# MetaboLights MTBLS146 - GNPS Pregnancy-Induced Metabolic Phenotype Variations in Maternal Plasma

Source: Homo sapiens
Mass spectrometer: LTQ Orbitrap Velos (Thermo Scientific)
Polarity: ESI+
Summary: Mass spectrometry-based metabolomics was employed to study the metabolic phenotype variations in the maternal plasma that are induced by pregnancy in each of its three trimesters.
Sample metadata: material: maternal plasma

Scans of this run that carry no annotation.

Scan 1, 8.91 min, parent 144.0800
(71.048,2%)
(84.116,33%)
(97.033,2%)
(98.132,37%)
(99.092,27%)
(99.986,2%)
(100.975,17%)
(109.093,6%)
(111.115,3%)
(112.147,85%)
(113.014,2%)
(114.932,3%)
(116.158,14%)
(117.097,23%)
(126.126,26%)
(127.046,100%)

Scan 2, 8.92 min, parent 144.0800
(58.077,3%)
(85.098,12%)
(100.122,4%)
(101.054,8%)
(103.137,3%)
(109.114,11%)
(112.100,100%)
(113.116,6%)
(115.070,8%)
(116.135,24%)
(117.038,20%)
(126.170,37%)
(127.071,89%)
(128.012,5%)
(129.107,6%)

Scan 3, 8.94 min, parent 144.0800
(84.118,23%)
(85.093,5%)
(99.079,29%)
(100.063,3%)
(101.022,14%)
(101.902,3%)
(109.098,7%)
(111.129,8%)
(112.069,100%)
(113.021,7%)
(115.123,7%)
(116.138,27%)
(117.050,12%)
(126.104,31%)
(127.022,73%)

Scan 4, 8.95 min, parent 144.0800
(85.033,5%)
(86.093,3%)
(88.125,23%)
(99.116,45%)
(100.126,6%)
(101.013,11%)
(102.101,8%)
(103.138,5%)
(111.137,7%)
(112.093,93%)
(113.138,7%)
(115.057,5%)
(116.073,32%)
(117.130,16%)
(126.100,21%)
(127.041,100%)
(129.086,2%)

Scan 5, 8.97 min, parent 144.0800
(98.095,40%)
(99.059,28%)
(100.092,9%)
(101.031,19%)
(102.043,13%)
(109.040,3%)
(111.129,8%)
(112.082,100%)
(113.060,5%)
(115.059,6%)
(116.080,20%)
(117.145,15%)
(126.142,19%)
(127.065,94%)
(129.134,3%)

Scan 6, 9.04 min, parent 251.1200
(175.067,2%)
(191.100,6%)
(204.951,9%)
(206.107,3%)
(207.068,6%)
(209.073,3%)
(215.238,2%)
(218.986,26%)
(223.030,100%)
(233.119,15%)
(237.081,3%)

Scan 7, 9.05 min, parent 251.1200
(191.002,6%)
(204.983,9%)
(207.068,5%)
(209.016,3%)
(219.003,27%)
(221.097,2%)
(222.993,100%)
(233.117,13%)
(237.076,3%)

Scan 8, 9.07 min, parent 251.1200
(191.034,4%)
(205.067,8%)
(206.163,3%)
(207.054,6%)
(209.013,4%)
(218.983,26%)
(223.014,100%)
(233.110,11%)
(237.100,2%)

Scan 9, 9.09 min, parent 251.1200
(190.919,6%)
(193.202,3%)
(204.979,10%)
(206.115,2%)
(207.018,5%)
(209.014,3%)
(218.982,25%)
(223.000,100%)
(233.106,13%)
(237.095,4%)

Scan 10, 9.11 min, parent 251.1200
(175.149,2%)
(190.982,5%)
(204.945,7%)
(206.114,2%)
(207.051,5%)
(209.039,3%)
(219.002,24%)
(223.009,100%)
(233.156,11%)
(237.142,3%)

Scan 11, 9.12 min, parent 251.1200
(190.975,4%)
(204.993,8%)
(207.045,5%)
(209.040,4%)
(218.999,21%)
(223.035,100%)
(233.150,12%)
(237.073,3%)

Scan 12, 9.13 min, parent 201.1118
(86.119,2%)
(111.125,28%)
(129.089,91%)
(147.097,7%)
(155.059,6%)
(157.085,3%)
(165.195,2%)
(169.057,6%)
(171.076,4%)
(173.065,3%)
(183.120,100%)
(184.060,2%)
(186.235,3%)

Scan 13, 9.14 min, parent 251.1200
(190.984,6%)
(205.043,6%)
(206.175,2%)
(207.009,5%)
(209.055,5%)
(218.968,20%)
(222.983,100%)
(233.061,13%)
(236.957,4%)

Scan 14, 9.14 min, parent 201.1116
(111.082,27%)
(128.163,2%)
(129.074,92%)
(145.090,3%)
(147.037,9%)
(155.066,5%)
(156.993,3%)
(169.045,7%)
(171.042,3%)
(173.141,4%)
(183.098,100%)
(184.010,2%)

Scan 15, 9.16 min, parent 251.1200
(190.983,5%)
(204.999,7%)
(206.126,3%)
(207.039,6%)
(209.051,4%)
(219.040,21%)
(223.010,100%)
(233.145,11%)
(236.966,3%)

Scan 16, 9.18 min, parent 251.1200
(191.032,6%)
(205.024,9%)
(207.145,4%)
(209.096,3%)
(219.010,18%)
(223.032,100%)
(233.215,10%)

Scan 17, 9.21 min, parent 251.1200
(191.117,4%)
(204.996,13%)
(207.064,5%)
(208.862,4%)
(219.013,18%)
(223.031,100%)
(233.122,11%)

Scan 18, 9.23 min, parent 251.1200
(147.115,3%)
(190.987,4%)
(205.044,14%)
(207.041,6%)
(209.005,4%)
(219.034,18%)
(223.002,100%)
(233.095,10%)
(236.921,4%)

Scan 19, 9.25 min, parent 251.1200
(147.142,4%)
(190.906,4%)
(204.995,15%)
(206.988,4%)
(208.973,3%)
(218.971,19%)
(222.977,100%)
(233.103,10%)
(237.008,2%)

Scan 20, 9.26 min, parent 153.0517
(79.110,2%)
(81.089,5%)
(93.071,8%)
(95.133,5%)
(107.077,12%)
(111.107,16%)
(121.024,100%)
(123.013,2%)
(125.062,37%)
(135.074,90%)
(136.100,11%)
(139.122,7%)

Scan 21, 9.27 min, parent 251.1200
(147.129,3%)
(190.997,5%)
(205.064,12%)
(207.048,6%)
(209.011,4%)
(219.030,17%)
(223.033,100%)
(233.140,11%)
(237.060,3%)

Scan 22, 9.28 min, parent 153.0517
(97.067,6%)
(107.083,16%)
(121.066,100%)
(123.139,5%)
(125.102,34%)
(135.054,75%)
(136.095,6%)
(138.987,9%)

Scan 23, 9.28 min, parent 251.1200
(147.161,2%)
(190.968,4%)
(205.013,12%)
(207.016,4%)
(209.149,4%)
(219.038,19%)
(223.027,100%)
(233.142,9%)

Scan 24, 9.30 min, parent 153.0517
(97.093,4%)
(111.134,15%)
(121.056,100%)
(123.071,4%)
(125.128,27%)
(135.097,70%)
(136.042,6%)
(139.134,5%)

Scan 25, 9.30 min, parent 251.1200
(147.194,3%)
(190.987,5%)
(204.998,12%)
(207.006,5%)
(208.992,4%)
(219.004,20%)
(223.014,100%)
(233.103,8%)
(237.013,3%)

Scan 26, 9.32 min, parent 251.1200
(147.146,3%)
(190.984,4%)
(205.052,12%)
(207.066,5%)
(209.033,3%)
(219.025,19%)
(223.042,100%)
(233.136,9%)
(237.120,2%)

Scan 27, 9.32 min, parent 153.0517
(93.123,9%)
(97.122,5%)
(107.120,11%)
(110.118,2%)
(121.081,100%)
(123.040,4%)
(125.088,35%)
(135.105,68%)
(136.094,4%)
(139.025,10%)

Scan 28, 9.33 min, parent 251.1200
(147.075,2%)
(190.979,5%)
(205.011,11%)
(207.025,5%)
(209.095,4%)
(218.975,16%)
(223.035,100%)
(233.101,9%)
(237.093,2%)

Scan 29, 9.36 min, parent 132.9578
(89.033,100%)
(90.127,6%)
(101.055,80%)
(105.097,17%)
(115.082,5%)
(119.027,3%)

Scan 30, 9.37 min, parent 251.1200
(191.102,4%)
(205.054,10%)
(207.044,5%)
(209.012,4%)
(219.052,17%)
(223.057,100%)
(233.155,7%)
(236.994,3%)

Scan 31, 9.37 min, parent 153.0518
(83.050,5%)
(93.010,8%)
(95.111,3%)
(107.075,13%)
(109.148,8%)
(111.062,16%)
(121.050,100%)
(123.053,2%)
(125.072,37%)
(135.073,66%)
(136.068,3%)
(139.093,8%)

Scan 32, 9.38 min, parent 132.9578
(86.088,11%)
(87.042,17%)
(88.085,7%)
(88.983,100%)
(90.089,3%)
(91.126,2%)
(97.110,2%)
(101.020,73%)
(105.095,20%)
(115.047,5%)
(119.084,2%)

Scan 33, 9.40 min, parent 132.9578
(86.105,10%)
(87.044,12%)
(88.013,8%)
(88.946,100%)
(89.968,4%)
(101.005,60%)
(105.073,16%)
(115.083,4%)

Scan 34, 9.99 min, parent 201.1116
(111.100,32%)
(129.074,92%)
(147.073,6%)
(155.066,7%)
(157.054,3%)
(159.109,5%)
(165.196,3%)
(169.053,10%)
(171.126,3%)
(173.099,9%)
(183.093,100%)

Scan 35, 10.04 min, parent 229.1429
(111.092,6%)
(129.104,38%)
(147.090,43%)
(183.115,2%)
(185.121,2%)
(187.111,2%)
(193.144,10%)
(197.032,6%)
(199.144,2%)
(201.065,4%)
(211.153,100%)

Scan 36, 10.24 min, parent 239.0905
(179.080,100%)
(193.077,55%)
(221.086,79%)

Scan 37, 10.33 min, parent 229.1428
(85.107,6%)
(111.095,7%)
(127.142,3%)
(129.101,38%)
(141.099,4%)
(147.070,44%)
(193.115,12%)
(197.122,7%)
(201.068,4%)
(202.142,3%)
(211.198,100%)
(212.203,7%)

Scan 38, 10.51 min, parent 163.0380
(89.068,3%)
(107.086,16%)
(121.107,5%)
(131.022,16%)
(133.038,100%)
(134.062,4%)
(135.045,23%)
(145.056,6%)
(149.064,8%)

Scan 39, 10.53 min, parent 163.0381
(89.072,6%)
(107.050,12%)
(121.056,4%)
(131.043,15%)
(133.071,100%)
(133.999,5%)
(135.060,24%)
(145.073,6%)
(149.079,10%)

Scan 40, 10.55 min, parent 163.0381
(107.096,12%)
(121.135,4%)
(131.005,13%)
(133.035,100%)
(134.065,8%)
(135.052,18%)
(145.166,4%)
(149.082,9%)

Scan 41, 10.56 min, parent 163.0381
(89.124,3%)
(107.101,10%)
(121.091,5%)
(130.977,16%)
(133.072,100%)
(134.044,6%)
(135.027,19%)
(145.064,4%)
(149.030,8%)

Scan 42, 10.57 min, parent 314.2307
(135.145,14%)
(144.122,2%)
(153.158,22%)
(171.176,2%)
(255.240,100%)

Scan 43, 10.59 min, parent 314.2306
(135.166,13%)
(144.141,2%)
(153.181,20%)
(171.151,3%)
(255.252,100%)

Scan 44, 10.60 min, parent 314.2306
(135.155,13%)
(144.144,3%)
(153.165,19%)
(171.186,3%)
(255.213,100%)
(255.818,4%)

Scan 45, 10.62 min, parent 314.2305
(135.128,11%)
(144.077,2%)
(153.080,20%)
(171.127,2%)
(255.184,100%)

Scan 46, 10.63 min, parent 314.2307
(135.171,12%)
(144.116,3%)
(153.144,21%)
(255.194,100%)

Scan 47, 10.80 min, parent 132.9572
(88.025,4%)
(89.022,96%)
(101.055,61%)
(105.127,100%)

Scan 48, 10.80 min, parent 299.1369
(198.103,5%)
(211.196,5%)
(212.159,7%)
(225.160,7%)
(226.175,12%)
(227.184,6%)
(238.208,8%)
(239.196,18%)
(240.184,22%)
(241.196,3%)
(253.251,6%)
(254.209,16%)
(255.239,15%)
(256.219,7%)
(257.217,16%)
(269.230,4%)
(271.249,100%)
(272.217,12%)
(281.252,10%)
(282.220,16%)
(283.215,3%)
(284.209,28%)

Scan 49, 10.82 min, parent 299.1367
(198.105,7%)
(211.227,5%)
(212.168,8%)
(225.156,7%)
(226.178,13%)
(227.167,6%)
(238.187,6%)
(239.174,18%)
(240.199,22%)
(253.240,5%)
(254.200,15%)
(255.216,19%)
(256.205,8%)
(257.207,17%)
(269.228,5%)
(271.243,100%)
(272.213,13%)
(281.237,10%)
(282.204,15%)
(283.182,3%)
(284.210,27%)
(285.186,4%)

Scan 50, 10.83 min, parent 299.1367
(198.079,6%)
(211.126,6%)
(212.143,7%)
(225.157,7%)
(226.183,13%)
(227.183,5%)
(238.179,7%)
(239.197,16%)
(240.184,19%)
(253.253,6%)
(254.230,15%)
(255.237,17%)
(256.214,7%)
(257.200,16%)
(269.248,5%)
(271.243,100%)
(272.219,12%)
(281.237,9%)
(282.209,16%)
(283.244,3%)
(284.191,25%)
(285.222,4%)

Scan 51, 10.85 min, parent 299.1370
(198.092,5%)
(211.207,5%)
(212.136,7%)
(225.153,6%)
(226.186,12%)
(227.167,6%)
(238.214,7%)
(239.187,19%)
(240.205,20%)
(253.245,6%)
(254.211,16%)
(255.233,18%)
(256.200,7%)
(257.217,19%)
(269.202,5%)
(270.269,3%)
(271.225,100%)
(272.219,10%)
(281.217,11%)
(282.228,17%)
(284.194,27%)
(285.209,4%)

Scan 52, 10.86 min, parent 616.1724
(498.859,2%)
(544.443,51%)
(546.471,3%)
(557.053,83%)
(557.926,100%)
(558.856,5%)
(570.371,3%)
(571.352,3%)
(598.328,33%)
(599.389,4%)
(601.321,17%)

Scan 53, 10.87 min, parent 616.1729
(498.940,3%)
(512.656,2%)
(540.050,2%)
(542.870,3%)
(544.090,45%)
(557.097,100%)
(557.907,88%)
(558.847,4%)
(570.314,3%)
(571.356,3%)
(598.320,29%)
(599.376,2%)
(601.256,16%)

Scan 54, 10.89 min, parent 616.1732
(498.945,6%)
(540.408,3%)
(544.366,55%)
(557.197,100%)
(558.015,97%)
(558.901,6%)
(570.337,4%)
(571.485,3%)
(598.423,34%)
(599.475,4%)
(601.383,17%)

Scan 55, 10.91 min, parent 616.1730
(498.713,4%)
(512.796,2%)
(544.120,39%)
(556.956,55%)
(557.797,100%)
(558.808,4%)
(570.274,3%)
(571.370,2%)
(598.352,24%)
(601.346,12%)

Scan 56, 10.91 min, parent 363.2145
(121.100,10%)
(147.106,4%)
(209.148,5%)
(223.194,5%)
(225.191,5%)
(239.243,4%)
(241.204,8%)
(249.238,8%)
(251.231,7%)
(267.279,28%)
(269.238,14%)
(279.284,8%)
(281.264,15%)
(285.281,7%)
(291.267,14%)
(297.253,20%)
(299.305,6%)
(309.291,58%)
(315.278,7%)
(327.290,100%)
(330.327,4%)
(345.327,82%)

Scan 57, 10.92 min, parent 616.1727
(499.039,3%)
(544.231,40%)
(557.022,56%)
(557.881,100%)
(558.974,4%)
(570.419,2%)
(571.444,2%)
(598.400,25%)
(599.474,2%)
(601.430,12%)

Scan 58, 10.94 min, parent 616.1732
(499.194,4%)
(540.093,3%)
(544.205,53%)
(557.104,100%)
(557.931,97%)
(558.791,6%)
(570.327,4%)
(571.393,2%)
(598.340,33%)
(599.425,2%)
(601.312,17%)

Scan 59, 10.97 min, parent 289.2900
(88.117,100%)
(107.134,34%)

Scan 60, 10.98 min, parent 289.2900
(86.117,16%)
(89.105,100%)
(107.907,5%)
(120.987,3%)
(169.190,4%)
(170.131,4%)
(176.123,3%)
(179.132,3%)
(203.227,4%)
(213.168,7%)
(217.217,3%)
(225.026,6%)
(231.265,4%)
(242.906,8%)
(245.255,20%)
(247.276,6%)
(256.971,24%)
(260.302,9%)
(272.305,5%)
(275.204,3%)
(275.846,8%)
(286.346,7%)

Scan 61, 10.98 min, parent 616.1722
(499.102,3%)
(540.023,3%)
(544.138,41%)
(556.952,58%)
(557.788,100%)
(558.840,4%)
(570.327,2%)
(571.352,2%)
(598.315,25%)
(601.321,14%)

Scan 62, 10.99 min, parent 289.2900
(88.138,30%)
(89.154,3%)
(102.147,10%)
(106.133,100%)
(107.106,7%)
(244.349,7%)
(270.361,96%)
(271.369,20%)

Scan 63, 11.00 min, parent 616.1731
(499.064,4%)
(540.166,3%)
(542.633,2%)
(544.235,52%)
(557.106,100%)
(557.932,98%)
(558.867,6%)
(570.376,3%)
(571.401,3%)
(598.348,33%)
(599.449,3%)
(601.389,16%)
